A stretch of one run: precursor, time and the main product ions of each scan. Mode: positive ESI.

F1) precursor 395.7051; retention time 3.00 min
86.076	40
119.032	28
120.064	42
121.065	25
127.069	25
136.059	100
217.125	79
229.142	77
233.121	39
245.118	28
261.113	60
290.142	25
302.144	34
318.135	25

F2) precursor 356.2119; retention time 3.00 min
84.025	27
86.076	100
120.066	25
125.090	17
129.050	19
132.085	12
170.086	16
172.096	30
197.115	82
271.066	12
301.146	14
318.102	11
319.099	19
329.155	13

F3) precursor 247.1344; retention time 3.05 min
101.055	5
103.039	15
105.050	13
113.017	35
120.064	100
121.068	22
129.053	6
156.077	6
169.121	6
172.099	6
174.115	78
197.119	6
202.109	6
247.137	6

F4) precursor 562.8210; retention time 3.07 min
118.069	26
120.063	25
171.136	83
199.096	68
199.131	33
227.092	72
229.106	26
245.117	33
326.162	23
342.175	49
344.175	100
455.260	69
472.289	38
555.326	28

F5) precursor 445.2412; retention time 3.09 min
127.071	11
136.060	100
137.064	11
155.067	34
217.123	53
229.144	82
230.146	10
235.134	47
245.118	29
246.122	9
263.133	11
286.169	30
383.223	47
399.197	24

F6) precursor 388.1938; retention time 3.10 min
86.075	17
120.062	18
171.135	100
199.136	22
297.132	28
320.137	50
342.176	20
346.667	22
360.663	19
361.654	32
368.665	98
369.168	26
369.667	21
384.660	21

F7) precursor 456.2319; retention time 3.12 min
120.065	8
136.060	100
137.065	10
217.118	7
229.141	4
235.133	36
236.138	4
245.114	4
286.171	4
292.129	5
325.163	4
383.224	5
405.203	10
439.193	8

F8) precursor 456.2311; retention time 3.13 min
86.076	4
91.036	6
120.063	5
136.060	100
137.065	5
217.122	4
219.137	3
229.145	9
235.134	41
236.138	6
325.664	6
383.224	8
405.209	5
439.190	4

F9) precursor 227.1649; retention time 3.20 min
84.061	4
84.942	6
86.076	100
87.081	5
98.076	7
114.042	5
114.074	17
142.110	4
154.146	33
158.957	5
169.072	3
170.089	3
182.141	12
206.887	3

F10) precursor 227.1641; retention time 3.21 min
84.060	5
86.039	4
86.077	100
87.078	3
93.050	5
98.077	7
113.016	4
114.074	18
125.053	3
126.075	8
154.144	30
182.141	14
199.166	8
227.162	7

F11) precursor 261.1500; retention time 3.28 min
85.018	4
86.079	14
91.035	11
103.035	7
105.051	18
114.024	6
114.072	13
120.064	100
121.067	11
129.006	5
132.065	7
188.130	37
216.126	11
261.148	8

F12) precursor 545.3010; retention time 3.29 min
86.076	26
136.061	29
173.114	79
201.112	75
229.144	100
235.134	21
261.113	32
263.127	18
286.167	30
300.182	35
337.220	18
383.223	38
384.229	20
408.184	18

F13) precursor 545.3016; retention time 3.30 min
86.076	29
116.053	21
136.058	20
173.114	52
201.112	57
217.121	32
229.144	100
230.145	26
233.119	15
235.137	15
245.118	20
286.167	22
300.185	32
383.224	56

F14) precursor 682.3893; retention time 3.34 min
86.076	33
173.114	14
197.115	18
226.107	20
243.122	22
263.128	42
296.193	15
326.167	13
340.155	17
341.161	15
360.185	100
361.188	36
653.352	15
679.852	18

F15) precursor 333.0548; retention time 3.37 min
85.007	9
116.030	9
121.052	13
130.049	100
131.055	10
142.053	9
176.003	10
188.059	13
244.071	10
258.996	9
261.146	9
298.856	9
313.998	9
333.053	33

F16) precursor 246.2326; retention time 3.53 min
88.058	11
98.043	3
106.066	19
119.049	3
130.016	3
135.090	3
148.081	3
175.140	3
184.198	3
202.206	4
228.223	17
229.229	4
243.992	4
246.232	100

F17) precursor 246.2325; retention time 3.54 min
84.939	5
88.055	26
90.061	2
102.072	5
106.067	5
111.930	3
123.098	2
154.057	6
160.973	3
185.194	2
202.204	3
228.223	7
235.063	2
246.233	100

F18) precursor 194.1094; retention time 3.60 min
91.035	8
98.043	8
103.988	7
107.029	25
120.068	7
124.033	7
128.974	8
132.948	12
135.029	100
138.005	8
139.061	7
143.942	9
162.062	7
171.040	7

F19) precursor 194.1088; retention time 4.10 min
84.940	22
105.028	8
107.031	50
110.891	6
118.050	7
135.028	100
136.031	10
136.088	8
137.054	5
147.077	8
151.954	7
153.005	5
160.016	9
194.108	9

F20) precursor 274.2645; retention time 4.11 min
84.940	8
85.081	7
88.056	15
102.074	6
106.068	14
119.029	4
157.032	4
191.052	5
212.221	5
230.236	6
256.255	17
257.256	8
262.892	4
274.265	100

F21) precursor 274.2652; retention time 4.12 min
88.056	22
89.061	1
102.074	5
103.076	1
106.068	14
134.914	1
134.956	1
210.851	1
212.224	1
230.238	2
230.926	1
256.252	18
257.254	2
274.265	100

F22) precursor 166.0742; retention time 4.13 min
84.919	9
84.940	100
86.918	8
95.041	8
97.975	6
103.035	13
120.064	13
121.012	9
121.070	6
122.067	8
123.999	5
136.978	7
139.070	10
149.092	7

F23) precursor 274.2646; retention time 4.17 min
84.940	1
86.081	1
88.056	31
102.072	11
106.068	16
187.085	1
212.211	1
212.236	1
213.042	1
230.234	4
243.001	1
256.251	22
257.255	3
274.264	100

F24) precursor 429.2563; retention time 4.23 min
90.958	32
224.070	8
232.926	9
234.028	8
248.993	9
296.860	12
297.054	8
310.118	9
325.021	8
330.829	8
331.039	9
346.864	9
381.017	8
429.257	100

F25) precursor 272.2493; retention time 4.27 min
81.048	7
86.041	27
88.057	12
100.058	17
102.073	7
106.068	18
111.022	5
189.081	5
206.032	7
254.237	100
255.243	10
255.958	8
256.257	23
272.249	9

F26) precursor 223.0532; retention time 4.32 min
95.002	11
101.924	16
104.042	15
116.917	18
119.069	15
134.929	15
174.863	14
178.955	23
190.990	26
192.985	15
207.021	84
208.023	32
209.000	100
210.996	31

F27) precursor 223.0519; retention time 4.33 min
84.060	13
103.920	13
105.052	16
113.030	14
123.988	15
135.029	17
142.962	16
172.936	13
175.051	13
190.987	67
191.987	38
207.020	100
209.002	67
209.993	17

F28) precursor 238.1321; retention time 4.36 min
110.049	7
121.071	8
135.949	7
136.095	40
146.048	12
148.059	15
178.109	100
178.142	7
179.113	33
181.977	7
184.073	7
216.848	7
223.090	8
238.132	10

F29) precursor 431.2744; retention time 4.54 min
117.977	6
166.921	6
182.898	7
196.931	6
207.091	8
228.885	8
248.911	5
297.223	6
300.943	5
353.134	8
372.214	6
408.418	7
429.254	22
431.272	100

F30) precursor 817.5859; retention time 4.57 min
213.151	1
245.144	3
259.160	1
319.234	2
337.246	4
338.249	1
355.257	100
356.260	28
357.264	3
373.268	57
374.271	16
375.276	2
391.276	2

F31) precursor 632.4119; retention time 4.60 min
337.247	4
355.257	100
356.261	24
357.262	5
373.268	24
374.271	6
431.272	13
432.279	3
437.768	3
447.236	17
448.242	3
465.250	25
466.253	7
483.259	6

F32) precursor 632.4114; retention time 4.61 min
245.144	3
337.246	4
355.257	100
356.260	30
357.263	4
373.268	27
374.268	7
431.272	16
432.277	4
447.237	17
448.242	5
465.248	25
466.255	7
483.261	6

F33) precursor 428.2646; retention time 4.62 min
159.103	2
199.137	2
213.151	4
245.143	5
247.160	3
259.158	2
261.176	2
337.245	3
355.257	100
356.259	25
357.263	3
373.266	5
393.206	2
411.216	5

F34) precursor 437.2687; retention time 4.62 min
159.107	12
213.154	7
333.122	6
337.247	7
355.256	100
356.260	30
389.149	7
407.156	8
409.177	31
410.182	10
425.178	7
427.191	27
428.194	8
434.277	20

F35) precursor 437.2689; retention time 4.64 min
129.077	6
131.066	7
148.102	6
187.137	12
199.134	7
245.143	7
295.144	5
355.257	100
356.258	20
409.172	34
410.181	19
425.190	5
427.188	21
434.282	25

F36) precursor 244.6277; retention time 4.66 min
81.049	24
97.950	11
105.051	14
107.068	22
119.068	10
170.063	23
177.073	10
179.070	10
196.081	16
197.093	14
206.101	25
215.107	42
224.113	100
233.119	38

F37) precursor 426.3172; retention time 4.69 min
119.068	6
145.086	8
159.103	8
199.136	8
213.152	9
227.168	7
254.190	6
255.203	5
337.246	7
355.257	100
356.261	24
393.203	10
411.215	27
412.225	10

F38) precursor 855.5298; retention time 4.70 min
86.078	5
284.142	5
355.259	7
373.270	11
431.273	13
432.273	10
447.254	10
448.255	7
453.259	12
454.263	6
461.728	5
465.250	15
600.356	5
855.530	100

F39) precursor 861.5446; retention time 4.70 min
355.261	5
356.255	5
431.270	19
432.281	12
435.250	6
453.254	100
454.256	32
454.970	5
455.263	7
465.242	4
664.358	6
857.534	10
858.532	5
861.544	13

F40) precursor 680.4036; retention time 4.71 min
355.257	100
356.260	26
373.268	55
374.271	13
410.251	13
419.253	14
428.764	12
431.274	19
437.271	10
465.256	17
466.245	9
483.264	9
651.397	14
651.883	14

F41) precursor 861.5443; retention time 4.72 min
278.145	5
414.292	9
431.273	25
432.274	8
453.255	100
454.259	11
456.233	10
467.243	10
589.236	5
733.423	5
755.524	5
857.542	8
858.544	6
861.537	20

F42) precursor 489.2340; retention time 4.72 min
80.928	25
82.924	16
185.123	22
254.187	14
355.260	15
393.210	42
411.219	26
429.228	35
431.272	89
433.227	22
447.238	100
453.251	29
465.246	86
466.249	16

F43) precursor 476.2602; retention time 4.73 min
107.067	7
337.243	8
355.258	100
356.257	28
392.249	9
432.283	31
433.273	10
447.240	34
448.243	13
456.239	6
456.745	8
465.249	60
466.251	25
467.249	8

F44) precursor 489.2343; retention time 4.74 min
80.927	35
82.924	31
227.134	18
255.199	13
355.251	26
411.214	16
429.220	12
431.273	63
447.239	85
448.238	12
453.261	31
454.252	18
465.249	100
483.266	37

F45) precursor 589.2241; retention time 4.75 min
128.937	10
174.018	10
182.116	10
206.920	9
226.934	10
431.276	22
446.016	11
453.254	100
458.139	10
459.178	9
470.002	11
521.237	20
529.243	13
589.219	10

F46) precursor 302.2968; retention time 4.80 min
102.076	10
106.067	8
110.044	3
167.097	3
189.863	3
206.050	3
221.871	3
224.114	2
231.027	3
239.094	3
240.978	4
254.913	3
284.286	12
302.299	100

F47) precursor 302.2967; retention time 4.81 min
84.062	2
85.082	3
87.079	3
88.057	8
102.070	3
106.068	12
139.001	3
196.884	3
197.907	3
246.872	3
251.829	2
258.271	2
284.283	11
302.299	100

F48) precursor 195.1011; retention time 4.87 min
95.066	9
98.039	8
106.959	7
107.030	82
115.985	7
116.968	7
127.071	7
135.028	100
136.034	13
137.952	9
138.993	9
154.058	7
169.122	7
195.100	12

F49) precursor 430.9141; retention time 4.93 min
90.957	100
110.052	46
110.076	49
128.939	51
152.959	43
202.901	43
226.103	50
246.904	45
256.090	59
264.923	45
331.269	74
350.028	45
363.166	59
399.252	70

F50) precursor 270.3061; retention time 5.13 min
102.110	4
114.110	2
142.966	2
158.177	2
158.914	2
184.194	3
186.209	37
187.210	4
208.874	2
211.192	2
224.946	2
227.250	2
254.243	2
270.307	100

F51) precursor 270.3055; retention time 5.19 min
85.083	1
102.110	5
128.124	2
135.009	2
158.175	1
184.194	2
185.182	2
186.209	39
186.811	1
187.209	3
188.216	1
245.079	2
251.080	1
270.307	100

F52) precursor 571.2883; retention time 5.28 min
90.957	6
188.897	7
218.103	5
264.915	6
274.903	7
302.990	8
308.836	5
319.697	7
356.853	6
358.915	6
420.806	6
437.190	100
438.190	21
466.913	8

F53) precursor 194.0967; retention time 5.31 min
82.964	8
84.944	11
97.972	6
98.048	8
100.026	8
107.031	71
108.034	13
133.998	7
134.903	8
135.029	100
136.031	23
151.022	6
153.091	6
161.998	5

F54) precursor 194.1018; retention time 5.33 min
79.991	11
90.025	8
95.028	9
106.056	8
107.030	62
107.049	9
108.036	7
116.979	10
118.902	10
121.009	8
135.028	100
140.919	10
188.897	7
194.104	18

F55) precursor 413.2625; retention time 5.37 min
91.033	15
107.070	12
119.069	100
120.070	9
128.935	9
129.037	5
135.064	19
140.944	5
258.867	5
278.901	5
311.871	6
313.004	5
314.082	5
392.274	5

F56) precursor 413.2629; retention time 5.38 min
85.080	7
104.044	9
117.053	8
119.068	100
121.075	7
135.066	13
140.928	8
151.057	7
180.940	6
197.152	7
218.914	6
277.982	7
328.854	6
413.264	56

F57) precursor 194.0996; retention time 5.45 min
78.025	7
95.063	6
107.031	21
109.078	3
133.049	8
134.079	2
135.029	100
136.034	15
149.090	4
150.919	4

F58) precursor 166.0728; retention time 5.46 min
79.037	10
84.941	100
103.038	22
120.062	37
120.965	7
124.073	18
125.053	8
136.065	7
144.070	5

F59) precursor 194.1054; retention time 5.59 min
91.036	8
107.031	61
107.141	6
112.033	10
114.932	8
118.903	7
135.029	100
136.032	8
137.030	8
148.093	8
152.102	6
194.108	18

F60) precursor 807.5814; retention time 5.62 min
158.019	2
202.161	2
262.911	2
338.653	2
397.909	2
414.867	2
415.277	100
416.282	25
417.286	3
433.292	15
434.289	9
486.194	2
629.231	2
703.557	2

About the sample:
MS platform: maXis
Time: 72 h anaerobic incubation
Medium: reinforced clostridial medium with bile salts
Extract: methanol
Strain: Prevotella nigrescens CC14M
Method: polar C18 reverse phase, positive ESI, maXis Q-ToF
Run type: medium control
Data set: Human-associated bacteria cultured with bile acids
